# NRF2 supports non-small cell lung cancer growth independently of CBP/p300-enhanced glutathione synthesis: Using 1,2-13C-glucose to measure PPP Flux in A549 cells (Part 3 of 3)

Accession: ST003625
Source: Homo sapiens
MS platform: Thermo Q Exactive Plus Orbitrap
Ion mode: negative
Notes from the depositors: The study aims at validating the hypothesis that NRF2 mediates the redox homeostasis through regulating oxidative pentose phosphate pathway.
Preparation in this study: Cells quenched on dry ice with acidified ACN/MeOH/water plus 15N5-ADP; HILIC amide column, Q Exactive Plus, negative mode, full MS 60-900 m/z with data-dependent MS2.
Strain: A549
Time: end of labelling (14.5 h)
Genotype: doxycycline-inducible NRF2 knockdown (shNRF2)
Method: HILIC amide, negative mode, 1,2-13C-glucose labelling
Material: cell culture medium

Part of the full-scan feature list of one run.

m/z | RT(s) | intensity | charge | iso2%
276.582 | 271 | 7.6e4 | - | -
112.014 | 271 | 7.5e4 | - | -
143.020 | 272 | 1.9e5 | - | -
363.068 | 272 | 9.1e4 | - | -
320.572 | 272 | 1.1e5 | - | -
356.059 | 272 | 1.0e5 | - | -
248.939 | 272 | 8.4e4 | - | -
141.010 | 272 | 1.5e5 | - | -
62.003 | 272 | 1.4e5 | - | -
382.068 | 272 | 1.3e5 | - | -
180.006 | 273 | 1.2e5 | - | -
361.020 | 273 | 1.5e5 | - | -
217.011 | 273 | 1.3e5 | - | -
117.927 | 273 | 1.3e6 | - | -
127.000 | 273 | 6.9e5 | - | -
371.058 | 273 | 3.5e5 | - | -
362.399 | 273 | 2.9e5 | - | -
376.741 | 273 | 1.2e5 | - | -
389.061 | 273 | 9.3e4 | - | -
364.046 | 273 | 4.0e5 | 2 | -
381.734 | 273 | 1.6e5 | - | -
573.105 | 273 | 1.5e5 | 2 | -
240.870 | 273 | 1.4e5 | - | -
121.040 | 274 | 1.1e5 | - | -
118.926 | 274 | 4.8e5 | - | -
169.876 | 274 | 2.6e5 | - | -
376.406 | 274 | 2.0e5 | - | -
416.747 | 274 | 1.7e5 | - | -
248.962 | 274 | 1.4e5 | - | -
137.026 | 274 | 8.8e4 | - | -
178.972 | 275 | 2.3e5 | - | -
125.899 | 275 | 2.5e5 | - | -
141.010 | 275 | 1.3e5 | - | -
143.020 | 275 | 1.2e5 | - | -
369.726 | 275 | 1.1e5 | - | -
557.092 | 275 | 1.0e5 | - | -
216.992 | 275 | 8.4e4 | - | -
178.842 | 275 | 7.5e4 | - | -
125.042 | 275 | 7.5e5 | - | -
171.873 | 275 | 1.2e5 | - | -
154.938 | 275 | 8.7e4 | - | -
362.733 | 275 | 2.0e5 | - | -
407.416 | 275 | 1.4e5 | - | -
248.846 | 275 | 1.2e5 | - | -
148.905 | 275 | 8.4e4 | - | -
130.991 | 276 | 2.2e5 | - | -
370.730 | 276 | 1.3e5 | - | -
155.008 | 276 | 8.4e4 | - | -
141.019 | 276 | 3.1e5 | - | -
217.011 | 276 | 1.8e5 | - | -
372.068 | 276 | 1.5e5 | - | -
371.727 | 276 | 1.4e5 | - | -
343.046 | 276 | 1.4e5 | - | -
174.933 | 276 | 1.2e5 | - | -
249.103 | 276 | 9.4e4 | - | -
141.071 | 276 | 9.3e4 | - | -
392.908 | 276 | 9.0e4 | - | -
127.039 | 276 | 8.7e4 | - | -
132.922 | 276 | 5.0e5 | - | -
141.022 | 276 | 1.2e5 | - | -
383.881 | 276 | 1.2e5 | - | -
565.113 | 276 | 1.0e5 | - | -
169.877 | 276 | 2.8e5 | - | -
125.899 | 276 | 2.3e5 | - | -
414.743 | 276 | 7.8e4 | - | -
116.969 | 276 | 7.6e4 | - | -
407.081 | 277 | 2.0e5 | - | -
416.413 | 277 | 1.8e5 | - | -
544.102 | 277 | 1.3e5 | - | -
143.020 | 277 | 1.3e5 | - | -
312.023 | 277 | 9.0e4 | - | -
414.409 | 277 | 8.0e4 | - | -
165.021 | 278 | 7.8e4 | - | -
116.969 | 278 | 8.1e4 | - | -
347.043 | 279 | 9.0e4 | - | -
387.036 | 279 | 1.3e5 | - | -
214.041 | 279 | 9.3e4 | - | -
376.045 | 279 | 1.2e6 | 2 | -
60.019 | 279 | 2.6e5 | - | -
125.898 | 279 | 2.6e5 | - | -
295.018 | 279 | 2.0e5 | - | -
217.011 | 279 | 1.8e5 | - | -
60.031 | 279 | 1.5e5 | - | -
368.058 | 279 | 1.4e5 | - | -
95.980 | 279 | 8.5e4 | - | -
267.030 | 279 | 8.4e4 | - | -
250.361 | 279 | 9.3e5 | - | -
243.702 | 279 | 4.4e5 | - | -
228.370 | 279 | 4.2e5 | 3 | -
237.364 | 279 | 3.0e5 | - | -
244.357 | 279 | 2.6e5 | - | -
254.959 | 279 | 2.1e5 | - | -
241.181 | 279 | 1.0e5 | - | -
209.040 | 279 | 9.9e4 | - | -
155.007 | 279 | 8.9e4 | - | -
311.020 | 280 | 4.6e5 | - | -
356.049 | 280 | 4.5e5 | - | -
321.064 | 280 | 2.3e5 | 2 | -
141.022 | 280 | 1.0e5 | - | -
377.049 | 280 | 1.2e5 | - | -
255.079 | 280 | 9.6e4 | - | -
110.023 | 280 | 7.8e4 | - | -
376.734 | 280 | 9.1e5 | 3 | -
237.030 | 280 | 5.9e5 | - | -
60.019 | 280 | 2.5e5 | - | -
60.001 | 280 | 1.7e5 | - | -
61.019 | 280 | 1.7e5 | - | -
146.907 | 280 | 1.5e5 | - | -
143.915 | 280 | 1.1e5 | - | -
237.698 | 280 | 1.0e5 | - | -
184.937 | 280 | 9.6e4 | - | -
243.368 | 280 | 1.5e6 | - | -
174.946 | 280 | 5.6e5 | - | -
166.022 | 280 | 2.2e5 | - | -
213.707 | 280 | 1.9e5 | - | -
184.380 | 280 | 1.7e5 | - | -
269.026 | 280 | 1.3e5 | 3 | -
116.886 | 280 | 1.1e5 | - | -
136.891 | 280 | 1.1e5 | - | -
577.097 | 280 | 1.1e5 | - | -
78.958 | 281 | 5.6e5 | - | -
277.074 | 281 | 2.5e5 | - | -
229.039 | 281 | 9.3e4 | - | -
137.026 | 281 | 7.9e4 | - | -
66.017 | 281 | 7.8e4 | - | -
255.685 | 281 | 7.5e4 | - | -
222.366 | 281 | 1.4e5 | - | -
347.044 | 281 | 8.9e4 | - | -
250.695 | 281 | 3.7e5 | 3 | -
377.403 | 281 | 3.0e5 | - | -
295.353 | 281 | 1.1e5 | - | -
731.115 | 281 | 1.0e5 | - | -
245.036 | 281 | 9.9e4 | - | -
273.891 | 281 | 9.4e4 | - | -
105.018 | 281 | 8.3e4 | - | -
142.015 | 282 | 1.4e6 | - | -
384.061 | 282 | 4.0e5 | 3 | -
565.605 | 282 | 3.7e5 | 2 | -
184.714 | 282 | 1.2e5 | - | -
244.036 | 282 | 1.0e5 | - | -
161.045 | 282 | 8.7e4 | - | -
384.032 | 282 | 7.7e4 | - | -
244.692 | 282 | 1.5e5 | - | -
199.043 | 282 | 1.2e5 | - | -
249.100 | 282 | 1.0e5 | - | -
362.071 | 282 | 9.0e4 | - | -
124.990 | 282 | 8.9e4 | - | -
141.070 | 282 | 8.9e4 | - | -
148.906 | 282 | 7.5e4 | - | -
134.894 | 283 | 2.7e5 | - | -
169.877 | 283 | 2.4e5 | - | -
155.007 | 283 | 9.4e4 | - | -
155.063 | 283 | 8.4e4 | - | -
276.941 | 283 | 1.2e5 | - | -
370.730 | 283 | 1.0e5 | - | -
120.020 | 284 | 1.1e6 | - | -
372.559 | 284 | 2.7e5 | 2 | -
159.938 | 284 | 1.6e5 | - | -
377.737 | 284 | 8.1e4 | - | -
270.889 | 284 | 1.2e5 | - | -
351.860 | 284 | 1.1e5 | - | -
158.988 | 284 | 7.5e4 | - | -
123.901 | 284 | 7.8e5 | - | -
314.930 | 284 | 3.5e5 | - | -
371.392 | 284 | 1.6e5 | - | -
103.002 | 284 | 1.5e5 | - | -
143.020 | 284 | 1.2e5 | - | -
373.051 | 284 | 8.6e4 | - | -
357.052 | 284 | 7.8e4 | - | -
125.899 | 285 | 2.6e5 | - | -
141.010 | 285 | 8.7e4 | - | -
216.992 | 285 | 8.1e4 | - | -
248.844 | 285 | 9.3e4 | - | -
137.985 | 285 | 9.2e4 | - | -
196.902 | 285 | 3.6e5 | - | -
376.390 | 285 | 1.5e5 | - | -
95.980 | 285 | 8.3e4 | - | -
290.894 | 286 | 9.2e4 | - | -
169.877 | 286 | 2.5e5 | - | -
137.026 | 286 | 8.7e4 | - | -
217.011 | 286 | 1.4e5 | - | -
130.956 | 286 | 1.1e5 | - | -
236.953 | 287 | 1.3e6 | - | -
253.217 | 287 | 8.5e4 | - | -
140.963 | 287 | 7.5e4 | - | -
248.849 | 287 | 9.2e4 | - | -
176.842 | 287 | 9.0e4 | - | -
378.564 | 287 | 1.1e5 | - | -
189.040 | 287 | 1.1e5 | - | -
505.422 | 287 | 1.0e5 | - | -
199.097 | 287 | 7.8e4 | - | -
155.063 | 288 | 9.1e4 | - | -
238.870 | 288 | 8.0e4 | - | -
307.957 | 288 | 7.9e4 | - | -
125.899 | 288 | 2.6e5 | - | -
210.900 | 288 | 1.5e5 | - | -
271.798 | 288 | 9.3e4 | - | -
273.883 | 289 | 3.8e5 | - | -
134.864 | 289 | 8.1e4 | - | -
141.019 | 289 | 2.1e5 | - | -
110.035 | 289 | 9.3e4 | - | -
371.728 | 289 | 8.3e4 | - | -
282.795 | 289 | 4.1e5 | - | -
283.046 | 289 | 2.4e5 | - | -
391.716 | 289 | 1.9e5 | 3 | -
274.880 | 289 | 1.8e5 | - | -
249.099 | 289 | 1.1e5 | - | -
155.007 | 289 | 9.5e4 | - | -
566.598 | 290 | 3.4e5 | 2 | -
121.040 | 290 | 9.7e4 | - | -
131.034 | 290 | 8.4e4 | - | -
288.040 | 290 | 4.1e5 | 2 | -
362.399 | 290 | 2.7e5 | - | -
169.876 | 290 | 2.5e5 | - | -
382.820 | 290 | 1.4e5 | - | -
125.899 | 290 | 2.6e5 | - | -
382.066 | 290 | 1.8e5 | 3 | -
271.547 | 290 | 1.5e5 | - | -
218.999 | 290 | 1.0e5 | - | -
577.088 | 290 | 9.6e4 | - | -
346.260 | 290 | 7.4e4 | - | -
116.933 | 291 | 4.1e5 | - | -
248.845 | 291 | 1.0e5 | - | -
169.876 | 291 | 2.5e5 | - | -
376.390 | 291 | 1.1e5 | - | -
390.047 | 291 | 9.6e4 | - | -
283.788 | 291 | 8.0e4 | - | -
377.731 | 291 | 7.1e5 | - | -
125.899 | 291 | 2.6e5 | - | -
293.536 | 291 | 1.2e5 | - | -
385.392 | 291 | 9.2e4 | - | -
383.071 | 292 | 1.7e5 | - | -
178.842 | 292 | 7.7e4 | - | -
566.096 | 292 | 4.9e5 | - | -
116.923 | 292 | 1.0e5 | - | -
384.389 | 292 | 6.9e5 | 3 | -
282.545 | 292 | 5.4e5 | - | -
283.537 | 292 | 1.2e5 | - | -
217.011 | 292 | 1.7e5 | - | -
385.058 | 293 | 2.1e5 | - | -
389.713 | 293 | 1.0e5 | - | -
292.034 | 293 | 7.9e4 | - | -
378.065 | 294 | 2.1e5 | 2 | -
99.924 | 294 | 2.0e5 | - | -
379.065 | 294 | 1.4e5 | - | -
401.078 | 294 | 9.6e4 | - | -
347.735 | 294 | 1.0e5 | - | -
155.007 | 294 | 1.0e5 | - | -
141.021 | 294 | 8.4e4 | - | -
288.291 | 294 | 3.0e5 | - | -
169.876 | 294 | 2.3e5 | - | -
216.992 | 294 | 8.2e4 | - | -
192.911 | 295 | 4.7e5 | - | -
350.860 | 295 | 3.1e5 | - | -
165.021 | 295 | 7.6e4 | - | -
195.905 | 295 | 1.4e6 | - | -
85.998 | 295 | 1.1e5 | - | -
116.924 | 295 | 8.7e4 | - | -
126.904 | 295 | 8.4e4 | - | -
94.979 | 295 | 1.2e6 | - | -
116.886 | 295 | 1.2e5 | - | -
368.871 | 295 | 9.9e4 | - | -
375.553 | 295 | 8.8e4 | - | -
137.026 | 295 | 8.2e4 | - | -
343.561 | 295 | 7.9e4 | - | -
143.020 | 296 | 1.0e5 | - | -
116.923 | 296 | 9.2e4 | - | -
65.013 | 296 | 1.3e6 | - | -
252.924 | 296 | 7.5e4 | - | -
125.899 | 297 | 2.5e5 | - | -
339.327 | 297 | 7.7e4 | - | -
120.015 | 297 | 1.8e5 | - | -
196.909 | 297 | 1.4e5 | - | -
376.390 | 297 | 8.2e4 | - | -
373.898 | 297 | 7.6e4 | - | -
112.014 | 297 | 7.9e4 | - | -
118.932 | 298 | 1.6e5 | - | -
217.011 | 298 | 1.3e5 | - | -
141.022 | 298 | 7.7e4 | - | -
112.954 | 298 | 6.5e5 | - | -
99.924 | 298 | 1.9e5 | - | -
155.007 | 298 | 9.1e4 | - | -
137.026 | 298 | 8.3e4 | - | -
510.763 | 298 | 1.3e5 | - | -
163.051 | 298 | 7.5e4 | - | -
105.018 | 299 | 7.7e4 | - | -
161.913 | 299 | 1.1e5 | - | -
105.954 | 299 | 7.4e4 | - | -
95.951 | 299 | 6.7e5 | - | -
217.011 | 300 | 1.9e5 | - | -
392.908 | 300 | 1.2e5 | - | -
407.081 | 300 | 1.0e5 | - | -
155.007 | 300 | 9.2e4 | - | -
133.013 | 300 | 2.6e5 | - | -
252.978 | 300 | 1.3e5 | - | -
511.760 | 300 | 1.0e5 | - | -
505.088 | 301 | 8.4e4 | - | -
389.713 | 301 | 8.1e4 | 3 | -
292.891 | 301 | 1.9e5 | - | -
154.938 | 301 | 9.0e4 | - | -
355.557 | 301 | 8.7e4 | - | -
94.979 | 301 | 1.2e6 | - | -
135.944 | 301 | 8.1e5 | - | -
130.930 | 301 | 8.3e4 | - | -
137.026 | 302 | 1.2e5 | - | -
200.023 | 302 | 1.3e5 | - | -
60.019 | 302 | 2.3e5 | - | -
224.877 | 302 | 1.7e5 | - | -
116.923 | 302 | 1.0e5 | - | -
121.039 | 302 | 8.7e4 | - | -
125.899 | 303 | 2.9e5 | - | -
378.065 | 303 | 1.8e5 | - | -
237.871 | 303 | 7.5e4 | - | -
155.063 | 303 | 9.4e4 | - | -
60.019 | 303 | 2.4e5 | - | -
60.031 | 303 | 1.6e5 | - | -
284.920 | 303 | 1.1e5 | - | -
120.021 | 303 | 3.9e5 | - | -
388.812 | 304 | 1.5e5 | - | -
372.319 | 304 | 8.4e4 | - | -
61.972 | 304 | 2.4e5 | - | -
61.019 | 304 | 1.6e5 | - | -
154.938 | 304 | 7.9e4 | - | -
253.217 | 304 | 7.8e4 | - | -
169.877 | 304 | 2.3e5 | - | -
116.887 | 304 | 9.4e4 | - | -
100.003 | 305 | 1.2e5 | - | -
125.899 | 305 | 2.6e5 | - | -
297.153 | 305 | 9.3e4 | - | -
209.934 | 305 | 1.9e5 | - | -
116.968 | 305 | 1.1e5 | - | -
279.000 | 305 | 1.0e5 | - | -
116.924 | 305 | 8.2e4 | - | -
420.902 | 305 | 7.8e4 | - | -
208.934 | 305 | 1.3e6 | - | -
286.912 | 306 | 3.1e5 | - | -
283.538 | 306 | 8.1e4 | - | -
379.065 | 306 | 7.8e4 | - | -
173.003 | 306 | 2.1e5 | - | -
511.425 | 306 | 2.0e5 | - | -
378.564 | 306 | 1.0e5 | - | -
249.100 | 306 | 9.6e4 | - | -
310.648 | 306 | 9.5e4 | - | -
155.008 | 306 | 9.2e4 | - | -
233.924 | 307 | 1.6e5 | - | -
65.013 | 307 | 1.4e6 | - | -
303.013 | 307 | 1.8e5 | - | -
154.994 | 307 | 1.5e5 | - | -
120.021 | 308 | 3.6e5 | - | -
184.937 | 308 | 1.0e5 | - | -
137.026 | 308 | 8.8e4 | - | -
216.992 | 308 | 8.0e4 | - | -
135.944 | 308 | 9.6e5 | - | -
114.933 | 308 | 7.9e5 | - | -
310.902 | 308 | 3.0e5 | - | -
250.981 | 308 | 2.7e5 | - | -
391.908 | 308 | 2.4e5 | - | -
169.876 | 308 | 2.1e5 | - | -
99.924 | 308 | 1.6e5 | - | -
306.452 | 308 | 8.4e4 | - | -
311.902 | 308 | 8.1e4 | - | -
210.931 | 308 | 5.7e5 | - | -
217.011 | 308 | 1.6e5 | - | -
198.983 | 308 | 1.1e5 | - | -
169.122 | 308 | 8.1e4 | - | -
325.184 | 308 | 1.3e5 | - | -
313.931 | 309 | 1.3e6 | - | -
125.899 | 309 | 2.8e5 | - | -
155.007 | 309 | 9.6e4 | - | -
371.393 | 309 | 8.1e4 | - | -
169.876 | 309 | 1.8e5 | - | -
389.063 | 309 | 9.4e4 | - | -
133.013 | 311 | 2.5e5 | - | -
511.090 | 311 | 2.4e5 | - | -
511.759 | 311 | 1.0e5 | - | -
382.820 | 311 | 9.7e4 | - | -
283.538 | 311 | 7.8e4 | - | -
135.944 | 311 | 8.4e5 | - | -
116.933 | 311 | 4.9e5 | - | -
137.939 | 311 | 3.9e5 | - | -
217.011 | 311 | 1.4e5 | - | -
234.921 | 311 | 9.8e4 | - | -
125.899 | 311 | 3.1e5 | - | -
355.978 | 311 | 2.5e5 | - | -
169.876 | 311 | 2.3e5 | - | -
99.924 | 311 | 1.7e5 | - | -
311.169 | 311 | 1.6e5 | - | -
383.818 | 311 | 1.0e5 | - | -
316.982 | 311 | 8.9e4 | - | -
370.869 | 312 | 1.2e5 | - | -
155.007 | 312 | 1.0e5 | - | -
288.542 | 312 | 8.6e4 | - | -
134.864 | 312 | 9.0e4 | - | -
383.567 | 312 | 2.0e5 | - | -
76.969 | 312 | 1.4e5 | - | -
137.026 | 313 | 8.9e4 | - | -
135.944 | 313 | 8.7e5 | - | -
60.001 | 313 | 1.7e5 | - | -
120.021 | 313 | 3.2e5 | - | -
169.876 | 313 | 1.9e5 | - | -
